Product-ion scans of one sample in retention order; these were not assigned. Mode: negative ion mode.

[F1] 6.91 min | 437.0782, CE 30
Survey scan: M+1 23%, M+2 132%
159.0036 | 1.000
96.9593 | 0.976
101.9990 | 0.400

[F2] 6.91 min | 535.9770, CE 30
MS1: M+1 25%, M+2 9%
260.8791 | 1.000
260.8610 | 0.882
238.9008 | 0.788

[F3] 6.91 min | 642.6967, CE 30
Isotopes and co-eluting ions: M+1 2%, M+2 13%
238.8904 | 1.000
96.9524 | 0.142

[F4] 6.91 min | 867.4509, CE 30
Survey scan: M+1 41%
867.4483 | 1.000
624.2963 | 0.065
238.8975 | 0.040

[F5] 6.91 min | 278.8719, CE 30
260.8615 | 1.000

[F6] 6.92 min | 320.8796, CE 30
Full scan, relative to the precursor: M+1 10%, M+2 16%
260.8610 | 1.000
96.9605 | 0.029
158.9240 | 0.027
240.8737 | 0.020

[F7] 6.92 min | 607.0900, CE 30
384.9789 | 1.000
265.1458 | 0.934
282.0409 | 0.835
402.9919 | 0.673
385.9822 | 0.401
442.8576 | 0.188
404.0119 | 0.179
362.0035 | 0.170
570.8472 | 0.142
238.8975 | 0.134
323.0202 | 0.107
306.0141 | 0.104
385.9941 | 0.085
323.0391 | 0.053

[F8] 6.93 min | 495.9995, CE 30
416.0542 | 1.000
260.8644 | 0.337
265.1444 | 0.212
96.9565 | 0.184
416.0366 | 0.177
282.0363 | 0.100
78.9560 | 0.079
347.0652 | 0.056
239.0637 | 0.046

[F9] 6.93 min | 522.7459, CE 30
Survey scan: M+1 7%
238.8918 | 1.000
522.7460 | 0.808
504.7254 | 0.104
442.8123 | 0.050
260.8678 | 0.048
342.8677 | 0.044
340.8275 | 0.043
478.7341 | 0.039
434.7859 | 0.037
128.0370 | 0.027
424.7712 | 0.025

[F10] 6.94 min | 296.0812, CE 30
128.0338 | 1.000
234.0833 | 0.464
152.0209 | 0.311
167.0386 | 0.196
59.0159 | 0.116
127.0491 | 0.085
168.0262 | 0.065
150.0136 | 0.062

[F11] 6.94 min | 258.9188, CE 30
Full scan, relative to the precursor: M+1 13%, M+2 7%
240.9084 | 1.000
43.0001 | 0.634

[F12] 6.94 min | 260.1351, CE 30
144.1144 | 1.000
61.9907 | 0.875
113.0337 | 0.590
41.0139 | 0.178

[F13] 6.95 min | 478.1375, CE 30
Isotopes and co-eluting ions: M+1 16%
61.9886 | 1.000
415.1451 | 0.023

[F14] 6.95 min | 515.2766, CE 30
515.2774 | 1.000
256.1268 | 0.346
479.0591 | 0.245
384.1696 | 0.220
128.0345 | 0.118
455.0878 | 0.103
132.0294 | 0.092
128.0407 | 0.036
61.9869 | 0.013

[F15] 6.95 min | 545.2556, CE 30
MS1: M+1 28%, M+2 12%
545.2515 | 1.000
398.1908 | 0.820
256.1300 | 0.329
527.2506 | 0.236
515.2301 | 0.233
501.2819 | 0.077
399.1588 | 0.068

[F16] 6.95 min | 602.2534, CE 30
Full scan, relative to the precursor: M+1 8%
436.1838 | 1.000
584.3041 | 0.772

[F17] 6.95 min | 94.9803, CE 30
76.9709 | 1.000
59.9672 | 0.138

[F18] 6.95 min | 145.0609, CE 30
41.9989 | 1.000
56.9950 | 0.583
60.9938 | 0.402

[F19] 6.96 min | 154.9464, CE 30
59.0138 | 1.000
136.9359 | 0.064
76.9698 | 0.031

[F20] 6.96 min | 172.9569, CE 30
136.9370 | 1.000
76.9706 | 0.079
154.9502 | 0.025
154.9378 | 0.022

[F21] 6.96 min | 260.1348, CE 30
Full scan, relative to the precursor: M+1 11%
144.1123 | 1.000
41.0143 | 0.427

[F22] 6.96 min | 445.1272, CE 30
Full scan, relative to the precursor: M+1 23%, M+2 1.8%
61.9895 | 1.000
61.7997 | 0.049

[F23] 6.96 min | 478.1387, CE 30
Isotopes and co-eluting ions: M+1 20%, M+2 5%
61.9887 | 1.000

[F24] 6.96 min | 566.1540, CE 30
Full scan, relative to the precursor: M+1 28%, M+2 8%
61.9894 | 1.000

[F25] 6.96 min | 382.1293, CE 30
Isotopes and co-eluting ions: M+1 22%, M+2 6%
101.0173 | 1.000
101.0278 | 0.667
59.0149 | 0.255

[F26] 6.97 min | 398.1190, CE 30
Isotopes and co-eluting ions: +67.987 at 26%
61.9898 | 1.000

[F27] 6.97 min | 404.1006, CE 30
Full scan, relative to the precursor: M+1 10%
61.9895 | 1.000
63.8221 | 0.160

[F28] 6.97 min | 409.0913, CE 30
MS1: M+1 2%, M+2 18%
128.0382 | 1.000
249.0569 | 0.697
231.0510 | 0.672

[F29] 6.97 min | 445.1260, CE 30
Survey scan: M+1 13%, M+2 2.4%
61.9876 | 1.000
145.0623 | 0.057

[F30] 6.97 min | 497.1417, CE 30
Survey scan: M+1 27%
415.1523 | 1.000
437.0951 | 0.513
437.1244 | 0.513
61.9874 | 0.129

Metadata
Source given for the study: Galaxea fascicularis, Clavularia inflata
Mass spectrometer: ABI Sciex 6600 TripleTOF
Study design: Two symbiotic corals, the stony coral Galaxea fascicularis and the soft coral Clavularia inflata, were exposed to acute heat stress (33 °C for 72 h) or kept at 27 °C. Whole holobiont metabolomes were compared to identify lineage-specific thermal responses.
Preparation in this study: Frozen holobiont ground, extracted with methanol/acetonitrile/water (2:2:1), dried, reconstituted in acetonitrile/water; HILIC (BEH Amide) LC-MS/MS on TripleTOF 6600, IDA, positive and negative modes.
Treatment: heat stress (33 °C)
Material: whole coral holobiont
Method: HILIC, negative mode
Time: 72 h
Study: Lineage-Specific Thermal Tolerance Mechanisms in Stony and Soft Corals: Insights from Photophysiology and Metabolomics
